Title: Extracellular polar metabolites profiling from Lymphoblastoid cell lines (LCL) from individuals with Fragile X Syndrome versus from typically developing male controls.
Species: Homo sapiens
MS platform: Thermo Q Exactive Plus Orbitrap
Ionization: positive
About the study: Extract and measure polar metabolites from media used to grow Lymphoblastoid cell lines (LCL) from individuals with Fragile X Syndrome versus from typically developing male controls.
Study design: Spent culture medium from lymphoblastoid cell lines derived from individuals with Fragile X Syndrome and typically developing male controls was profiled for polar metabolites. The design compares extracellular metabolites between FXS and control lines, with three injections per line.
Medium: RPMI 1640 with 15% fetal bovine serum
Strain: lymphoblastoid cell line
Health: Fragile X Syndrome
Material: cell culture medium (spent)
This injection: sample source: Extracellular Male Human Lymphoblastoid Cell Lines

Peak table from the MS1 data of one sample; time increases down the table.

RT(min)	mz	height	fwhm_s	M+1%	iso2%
6.29	136.087	1.6e5	49	-	-
6.29	708.510	1.4e5	55	-	-
6.29	126.055	1.2e5	45	-	-
6.29	154.097	1.1e5	89	-	-
6.29	75.056	8.5e4	48	-	-
6.29	148.087	7.7e4	35	-	-
6.29	113.103	7.4e4	36	-	-
6.29	106.053	5.2e4	10	-	-
6.29	177.113	5.0e4	32	-	-
6.29	74.099	5.0e4	22	-	-
6.29	142.097	4.5e4	36	-	-
6.29	99.067	4.3e4	22	-	-
6.29	136.062	3.5e4	23	-	-
6.29	174.007	3.4e4	13	-	-
6.31	116.107	3.2e5	49	-	-
6.31	261.144	1.5e5	22	-	-
6.31	144.927	1.2e5	40	-	-
6.31	137.107	1.2e5	50	-	-
6.31	151.097	1.1e5	13	-	-
6.31	226.012	1.0e5	14	-	-
6.31	428.275	1.0e5	83	-	-
6.31	110.060	9.7e4	48	-	-
6.31	167.093	6.8e4	46	-	-
6.31	184.108	6.7e4	42	-	-
6.31	107.967	6.5e4	45	-	-
6.31	246.094	6.3e4	23	-	-
6.31	113.112	6.1e4	25	-	-
6.31	154.912	4.8e4	35	-	-
6.31	289.040	3.1e4	10	-	-
6.31	131.081	2.9e4	10	-	-
6.34	519.370	7.1e4	49	-	-
6.34	217.068	6.6e4	20	-	-
6.34	98.080	6.2e4	27	-	-
6.34	160.152	6.0e4	42	-	-
6.34	121.040	5.7e4	36	-	-
6.34	227.086	4.8e4	7	-	-
6.34	227.113	4.3e4	9	-	-
6.34	97.992	4.1e4	10	-	-
6.34	188.005	3.5e4	23	-	-
6.34	399.250	3.5e4	12	-	-
6.34	194.067	3.3e4	10	-	-
6.34	234.917	3.2e4	12	-	-
6.36	115.964	2.3e5	89	-	-
6.36	152.057	1.3e5	14	-	-
6.36	205.132	6.1e4	16	-	-
6.36	124.041	5.6e4	35	-	-
6.39	74.024	2.9e5	16	-	-
6.39	267.058	2.8e5	14	-	-
6.39	218.986	4.8e4	9	-	-
6.39	255.111	4.1e4	7	-	-
6.39	144.113	3.8e4	23	-	-
6.39	163.123	3.7e4	9	-	-
6.39	313.175	3.7e4	19	-	-
6.39	154.050	3.5e4	7	-	-
6.41	158.129	3.2e5	20	-	-
6.41	178.107	8.9e4	30	-	-
6.41	177.095	8.8e4	19	-	-
6.41	139.018	7.7e4	43	-	-
6.41	197.004	7.4e4	12	-	-
6.41	153.041	5.8e4	14	-	-
6.41	203.052	5.3e4	9	-	-
6.41	216.049	5.0e4	10	-	-
6.41	164.128	4.8e4	39	-	-
6.41	192.060	4.2e4	10	-	-
6.41	214.118	3.9e4	14	-	-
6.41	202.118	3.8e4	13	-	-
6.41	138.091	3.3e4	19	-	-
6.41	135.066	3.1e4	9	-	-
6.41	156.994	3.0e4	14	-	-
6.43	239.148	9.9e4	50	-	-
6.43	114.104	7.0e4	39	-	-
6.43	174.038	6.7e4	14	-	-
6.43	218.138	4.7e4	13	-	-
6.43	220.040	4.5e4	16	-	-
6.43	161.096	4.3e4	29	-	-
6.43	181.097	4.3e4	10	-	-
6.43	280.150	4.0e4	10	-	-
6.43	208.133	3.5e4	12	-	-
6.43	164.930	3.5e4	20	-	-
6.43	200.164	3.3e4	16	-	-
6.46	140.118	1.7e5	19	-	-
6.46	158.081	8.5e4	29	-	-
6.46	140.107	7.4e4	48	-	-
6.46	179.093	6.3e4	38	-	-
6.46	180.138	5.9e4	43	-	-
6.46	226.107	5.8e4	17	-	-
6.46	182.084	5.2e4	19	-	-
6.46	163.112	4.5e4	12	-	-
6.46	209.103	4.5e4	17	-	-
6.46	159.121	4.4e4	19	-	-
6.46	188.129	4.3e4	29	-	-
6.46	163.075	4.0e4	27	-	-
6.46	162.102	3.8e4	17	-	-
6.46	169.108	3.6e4	25	-	-
6.48	127.050	3.2e5	16	-	-
6.48	175.022	2.1e5	13	-	-
6.48	267.173	1.5e5	50	-	-
6.48	149.082	9.1e4	43	-	-
6.48	273.048	8.3e4	10	-	-
6.48	277.199	7.8e4	53	-	-
